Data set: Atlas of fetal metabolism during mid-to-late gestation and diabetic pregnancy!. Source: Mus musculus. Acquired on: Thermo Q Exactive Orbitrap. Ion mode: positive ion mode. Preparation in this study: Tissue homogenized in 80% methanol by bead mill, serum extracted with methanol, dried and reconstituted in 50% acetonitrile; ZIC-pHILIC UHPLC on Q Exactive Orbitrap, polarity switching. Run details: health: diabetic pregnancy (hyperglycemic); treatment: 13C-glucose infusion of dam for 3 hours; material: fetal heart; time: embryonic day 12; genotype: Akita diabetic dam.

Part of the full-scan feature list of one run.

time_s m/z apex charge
1305 196.1260 4.0e3 -
1305 438.8396 3.7e3 -
1308 251.9782 2.5e4 -
1308 277.9575 1.4e4 -
1308 214.9396 7.6e3 -
1308 192.1597 4.4e3 -
1308 211.9572 3.8e3 -
1312 174.9472 6.5e3 -
1312 242.1579 4.8e3 -
1312 352.9713 4.1e3 -
1315 281.9706 7.6e3 -
1315 271.0904 6.5e3 -
1315 253.9669 5.6e3 -
1318 216.0480 1.7e4 -
1318 341.9379 9.9e3 -
1318 140.0213 8.9e3 -
1318 129.0913 5.8e3 -
1318 224.9412 3.7e3 -
1322 282.9730 7.9e3 -
1322 180.0867 5.5e3 -
1322 206.1392 4.0e3 -
1322 281.9455 3.9e3 -
1325 174.0011 4.4e4 -
1325 233.9677 2.3e4 -
1325 260.9975 1.9e4 -
1325 453.9027 1.2e4 -
1325 100.0249 7.6e3 -
1325 277.9693 4.4e3 -
1325 192.9579 4.0e3 -
1329 212.1313 2.3e4 -
1329 245.0199 9.7e3 -
1329 352.9207 3.6e3 -
1332 139.0181 2.0e5 -
1332 166.0464 6.5e4 1
1332 145.0190 1.7e4 -
1332 116.0023 1.4e4 -
1332 325.9605 9.3e3 -
1332 118.0059 7.5e3 -
1332 328.9785 5.8e3 -
1332 331.9443 4.8e3 -
1332 183.0274 4.3e3 -
1332 128.0708 4.2e3 -
1332 244.1177 3.8e3 -
1336 250.9942 5.1e4 -
1336 173.0171 4.0e4 -
1336 215.9737 2.9e4 -
1336 121.0192 2.0e4 -
1336 163.0295 1.9e4 -
1336 156.0029 1.6e4 -
1336 195.9777 9.3e3 -
1336 143.0486 9.1e3 -
1336 282.9253 8.2e3 -
1336 130.0501 7.6e3 -
1336 162.0455 6.9e3 -
1336 260.9432 6.6e3 -
1336 138.0707 6.2e3 -
1336 251.9934 6.1e3 -
1336 164.0918 5.6e3 -
1336 183.0982 5.4e3 -
1336 221.0742 4.4e3 -
1336 197.1536 3.6e3 -
1339 88.0585 1.4e4 -
1339 174.0135 1.0e4 -
1339 164.0248 4.9e3 -
1339 101.0603 4.7e3 -
1339 84.0451 4.3e3 -
1343 124.0971 2.7e4 -
1343 217.0073 6.8e3 -
1343 191.0277 6.0e3 -
1346 123.0407 8.3e4 1
1346 141.0510 6.4e4 -
1346 212.1057 2.4e4 -
1346 140.9973 2.4e4 -
1346 95.0402 1.4e4 -
1346 159.0079 1.4e4 -
1346 199.9803 1.3e4 -
1346 203.9937 1.3e4 -
1346 263.9608 1.1e4 -
1346 200.9322 7.4e3 -
1346 96.0242 5.6e3 -
1346 188.0921 3.8e3 -
1350 97.9919 7.0e4 -
1350 143.0305 7.4e3 -
1350 113.0714 4.0e3 -
1353 182.0239 7.4e4 -
1353 125.0196 4.6e3 -
1353 247.9605 3.8e3 -
1357 122.0066 5.0e4 1
1357 197.0089 2.6e4 -
1357 239.9642 2.2e4 -
1357 304.9369 2.1e4 -
1357 240.9982 1.2e4 -
1357 220.9196 1.1e4 -
1357 284.9881 1.0e4 -
1357 212.9859 9.5e3 -
1357 256.9759 8.0e3 -
1357 155.9820 7.6e3 -
1357 313.0003 7.0e3 -
1357 143.0111 5.8e3 -
1357 154.9478 4.9e3 -
1360 164.0670 1.1e5 -
1360 137.9840 7.3e4 -
1360 135.0669 7.1e4 -
1360 136.9500 3.4e4 -
1360 96.9579 3.4e4 -
1360 291.0686 3.2e4 -
1360 212.1787 2.8e4 -
1360 275.0910 2.3e4 -
1360 157.0286 2.1e4 -
1360 195.9744 1.3e4 -
1360 261.9461 1.2e4 -
1360 236.8978 8.2e3 -
1360 180.9397 8.1e3 -
1360 223.9863 7.7e3 -
1360 182.0291 7.1e3 -
1360 130.9331 6.1e3 -
1360 82.0144 4.7e3 -
1364 290.0346 3.0e4 -
1364 274.0570 2.5e4 -
1364 356.0060 1.5e4 -
1364 371.1011 1.1e4 -
1364 340.0292 6.5e3 -
1367 212.1161 1.1e4 -
1367 234.9181 9.8e3 -
1370 290.2691 2.9e5 1
1370 432.2384 1.4e5 1
1370 212.1281 5.0e4 -
1370 257.1534 4.8e4 -
1370 318.3004 4.5e4 -
1370 262.2379 4.4e4 -
1370 351.9374 4.3e4 -
1370 346.9819 3.9e4 -
1370 304.2484 3.5e4 -
1370 212.0139 3.5e4 -
1370 339.2644 3.3e4 -
1370 374.9037 3.0e4 -
1370 378.9009 2.4e4 -
1370 316.2847 2.1e4 -
1370 394.3530 1.6e4 -
1370 438.3792 1.5e4 -
1370 350.3266 1.5e4 -
1370 327.2279 1.3e4 -
1370 408.3688 1.2e4 -
1370 283.2635 1.2e4 -
1370 311.9450 1.1e4 -
1370 428.2758 1.1e4 -
1370 260.2221 1.1e4 -
1370 399.2506 1.0e4 -
1370 221.0174 1.0e4 -
1370 388.2120 9.6e3 -
1370 287.2220 7.8e3 -
1374 278.2116 2.1e5 1
1374 279.1593 2.0e5 1
1374 295.2382 1.1e5 1
1374 415.2118 9.1e4 1
1374 288.2535 6.5e4 -
1374 258.2430 6.2e4 -
1374 256.0591 5.5e4 -
1374 222.1491 4.5e4 -
1374 212.1058 4.2e4 -
1374 297.9601 3.2e4 -
1374 213.0945 3.1e4 -
1374 332.2795 3.0e4 -
1374 223.0967 2.9e4 -
1374 315.2532 2.7e4 -
1374 293.2225 2.6e4 -
1374 418.8935 2.5e4 -
1374 284.1968 2.5e4 -
1374 166.0865 2.3e4 -
1374 216.1961 2.3e4 -
1374 230.2117 2.1e4 -
1374 246.1966 1.9e4 -
1374 316.1885 1.8e4 -
1374 267.2067 1.8e4 -
1374 353.2663 1.7e4 -
1374 161.0963 1.7e4 -
1374 373.9453 1.7e4 -
1374 240.1962 1.7e4 -
1374 310.2013 1.5e4 -
1374 257.2222 1.5e4 -
1374 299.2583 1.4e4 -
1374 255.2320 1.3e4 -
1374 328.2022 1.3e4 -
1374 331.0024 1.3e4 -
1374 306.3004 1.3e4 -
1374 249.1857 1.3e4 -
1374 268.1908 1.3e4 -
1374 126.0529 1.2e4 -
1374 150.0269 1.2e4 -
1374 318.9388 1.1e4 -
1374 340.0415 1.1e4 -
1374 212.1118 1.1e4 -
1374 298.2742 1.1e4 -
1374 232.1909 1.0e4 -
1374 270.2430 9.7e3 -
1374 212.0721 8.0e3 -
1374 256.9836 7.9e3 -
1374 438.8415 7.8e3 -
1374 140.9592 6.2e3 -
1377 250.1804 1.3e5 1
